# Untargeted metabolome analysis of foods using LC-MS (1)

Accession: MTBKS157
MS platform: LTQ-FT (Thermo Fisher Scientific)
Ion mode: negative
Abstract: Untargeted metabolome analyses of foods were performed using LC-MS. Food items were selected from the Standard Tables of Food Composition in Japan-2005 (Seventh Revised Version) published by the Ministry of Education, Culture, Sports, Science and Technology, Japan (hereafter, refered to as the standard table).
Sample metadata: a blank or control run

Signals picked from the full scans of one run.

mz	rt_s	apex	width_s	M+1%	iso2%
737.478	6109	2.6e3	65	-	-
673.499	6109	2.3e3	78	43	-
653.489	6109	2.2e3	27	-	-
425.236	6111	7.9e3	75	21	-
613.811	6111	4.8e3	27	-	-
719.432	6111	2.9e3	142	-	-
788.429	6111	2.9e3	16	52	-
794.465	6114	1.1e4	32	41	32
1078.747	6114	7.8e3	61	67	45
446.238	6114	3.9e3	40	-	-
613.831	6117	4.1e3	21	-	-
394.606	6117	2.7e3	24	-	-
552.422	6119	3.4e3	16	-	-
429.241	6125	1.4e4	102	-	-
454.270	6125	1.1e4	21	-	-
431.238	6125	5.0e3	92	-	-
446.238	6127	3.7e3	24	-	-
444.223	6127	2.5e3	51	-	-
643.526	6130	2.5e3	48	48	-
299.257	6133	1.1e5	35	-	-
407.262	6133	4.3e4	116	-	-
454.270	6133	1.2e4	21	-	-
613.795	6133	4.6e3	13	-	-
1093.218	6138	3.0e3	70	-	-
1101.250	6138	2.3e3	114	-	-
326.186	6141	3.5e3	297	-	-
424.958	6141	3.0e3	40	-	-
690.524	6143	5.4e3	38	-	-
424.945	6143	3.0e3	41	-	-
394.591	6143	2.8e3	27	-	-
1099.251	6143	2.5e3	109	-	-
460.355	6143	2.3e3	72	-	-
1089.223	6146	5.0e3	106	89	108
552.442	6146	3.4e3	49	-	-
759.626	6146	2.2e3	38	-	-
269.211	6149	5.1e3	38	18	-
639.495	6149	4.5e3	35	-	-
689.495	6149	3.7e3	40	-	-
677.476	6149	2.8e3	43	30	-
797.115	6149	2.7e3	11	-	-
1116.241	6149	2.3e3	111	91	-
299.257	6151	2.1e5	19	0	1
399.249	6151	9.0e3	184	18	-
398.255	6151	5.2e3	190	-	-
693.525	6151	4.3e3	40	46	-
613.813	6151	4.3e3	25	-	-
707.506	6151	3.3e3	30	-	-
621.500	6151	3.2e3	22	32	-
671.484	6151	3.1e3	35	44	-
1381.013	6151	2.4e3	72	-	-
707.522	6154	9.2e4	35	39	11
661.536	6154	4.8e4	30	34	6
675.515	6154	1.4e4	40	34	-
343.265	6154	7.4e3	182	24	31
367.244	6154	5.5e3	35	23	-
625.516	6154	3.8e3	46	25	-
767.488	6154	3.7e3	38	-	-
599.519	6154	3.0e3	24	45	-
645.542	6154	2.7e3	32	35	-
1100.252	6154	2.6e3	94	-	-
300.261	6157	3.5e4	32	8	-
941.825	6157	3.9e3	35	62	28
657.505	6157	3.6e3	48	-	-
837.601	6157	2.7e3	30	-	-
703.564	6157	2.6e3	19	-	-
631.527	6157	2.2e3	27	-	-
325.255	6160	2.6e3	79	-	-
295.226	6160	2.2e3	44	-	-
397.252	6165	3.0e4	190	-	-
690.547	6165	5.2e3	32	-	-
409.259	6165	2.9e3	161	-	-
454.270	6168	1.3e4	30	13	-
519.331	6168	8.8e3	209	-	-
339.198	6168	8.7e3	109	-	-
705.507	6168	3.4e3	38	44	-
445.235	6171	2.9e4	116	18	-
583.346	6171	3.5e3	214	-	-
496.345	6171	2.4e3	55	-	-
552.452	6171	2.3e3	28	-	-
407.262	6173	5.3e4	86	-	-
311.167	6173	2.2e4	20	-	-
503.204	6173	3.6e3	151	-	-
597.307	6176	3.4e3	217	-	-
513.233	6179	5.2e3	224	-	-
613.828	6179	3.7e3	31	-	-
733.538	6179	2.7e3	239	48	-
633.283	6185	3.2e3	147	-	-
613.786	6185	3.1e3	14	-	-
690.507	6185	3.1e3	20	-	-
565.336	6187	4.3e3	225	-	-
613.819	6190	5.5e3	63	-	-
690.536	6190	4.6e3	78	-	-
789.178	6190	3.4e3	75	-	-
710.534	6190	2.5e3	177	-	-
394.598	6190	2.3e3	58	-	-
574.322	6193	3.3e3	206	-	-
311.167	6196	1.8e4	20	-	-
446.239	6196	5.2e3	39	-	-
552.421	6196	2.9e3	31	-	-
394.591	6196	2.3e3	34	-	-
613.798	6198	4.3e3	31	-	-
496.345	6198	2.3e3	42	-	-
453.267	6201	8.2e4	196	17	6
408.265	6201	9.0e3	147	11	-
613.806	6201	4.0e3	22	-	-
443.238	6204	8.4e4	153	17	38
470.257	6210	6.2e3	75	-	-
613.816	6210	4.4e3	20	-	-
394.601	6210	2.4e3	31	-	-
741.520	6213	3.0e3	198	-	-
424.953	6213	2.5e3	78	-	-
613.833	6215	4.3e3	23	-	-
520.336	6221	2.5e3	131	-	-
690.528	6227	4.1e3	17	-	-
613.804	6227	4.0e3	34	-	-
552.430	6227	2.9e3	25	-	-
755.498	6227	2.4e3	183	35	-
613.791	6235	3.6e3	17	-	-
552.414	6235	2.6e3	14	-	-
311.167	6238	1.7e4	31	-	-
723.509	6244	2.6e3	78	-	-
552.425	6244	2.4e3	20	-	-
394.592	6247	2.2e3	32	-	-
398.255	6249	2.3e3	58	-	-
517.256	6252	6.0e3	217	18	-
600.336	6255	4.1e3	139	-	-
613.816	6255	3.7e3	20	-	-
690.541	6255	3.6e3	32	-	-
789.183	6255	2.8e3	35	-	-
678.545	6258	6.8e3	137	-	-
454.270	6258	3.8e3	20	-	-
765.545	6258	2.9e3	172	-	-
552.436	6258	2.5e3	38	-	-
444.241	6261	3.8e3	20	-	-
690.516	6264	2.5e3	9	-	-
613.796	6264	2.3e3	12	-	-
573.318	6267	1.7e4	220	-	-
575.314	6267	6.9e3	223	-	-
505.370	6267	4.0e3	198	-	-
311.167	6270	2.1e4	29	-	-
495.342	6270	1.1e4	201	23	-
679.538	6270	6.8e3	139	-	-
519.253	6270	2.6e3	137	-	-
454.270	6273	3.3e3	15	-	-
444.242	6276	3.4e3	26	-	-
613.841	6276	2.3e3	15	-	-
497.339	6282	3.9e3	182	-	-
755.517	6282	3.6e3	145	-	-
473.266	6282	2.4e3	126	-	-
441.259	6284	5.3e3	147	-	-
454.270	6284	3.0e3	17	-	-
677.541	6287	1.9e4	137	-	-
805.497	6287	4.2e3	148	-	-
680.541	6290	2.6e3	114	-	-
471.269	6293	7.2e3	147	-	-
429.241	6293	6.3e3	17	18	-
804.494	6296	8.6e3	150	-	-
463.270	6296	4.7e3	225	21	-
451.288	6296	2.9e3	86	-	-
690.552	6308	8.6e3	24	-	-
613.826	6308	8.3e3	27	-	-
352.851	6308	5.0e3	10	-	-
429.191	6308	3.7e3	8	-	-
1104.847	6308	3.1e3	19	-	-
394.601	6308	2.8e3	33	-	-
336.856	6310	7.2e5	10	4	1
628.710	6310	6.6e5	10	-	-
482.784	6310	4.9e5	10	4	4
774.636	6310	2.1e5	10	-	-
480.789	6310	8.2e4	10	29	3
334.861	6310	6.0e4	10	-	-
554.713	6310	5.0e4	10	-	-
190.928	6310	4.4e4	13	-	-
700.639	6310	4.2e4	6	11	-
408.785	6310	3.1e4	10	-	-
1265.954	6310	2.8e4	16	28	-
978.458	6310	2.1e4	6	32	-
364.796	6310	2.0e4	10	-	-
625.633	6310	1.9e4	6	-	-
335.859	6310	1.9e4	10	9	-
483.784	6310	1.9e4	10	-	-
1165.963	6310	1.6e4	16	34	-
1365.942	6310	1.3e4	16	40	-
1064.494	6310	1.3e4	6	-	-
1103.350	6310	1.2e4	6	43	-
843.090	6310	1.2e4	18	-	-
614.737	6310	1.1e4	18	-	-
562.949	6310	1.1e4	15	-	-
964.817	6310	1.1e4	18	-	-
1282.940	6310	1.1e4	9	-	-
962.234	6310	1.1e4	16	-	-
612.642	6310	1.1e4	15	-	-
547.088	6310	1.0e4	15	-	-
750.199	6310	9.6e3	18	-	-
967.414	6310	9.4e3	16	-	-
1120.597	6310	9.3e3	18	-	-
1382.932	6310	9.2e3	6	-	-
353.846	6310	9.1e3	24	-	-
843.487	6310	8.5e3	6	41	25
262.857	6310	8.4e3	10	-	-
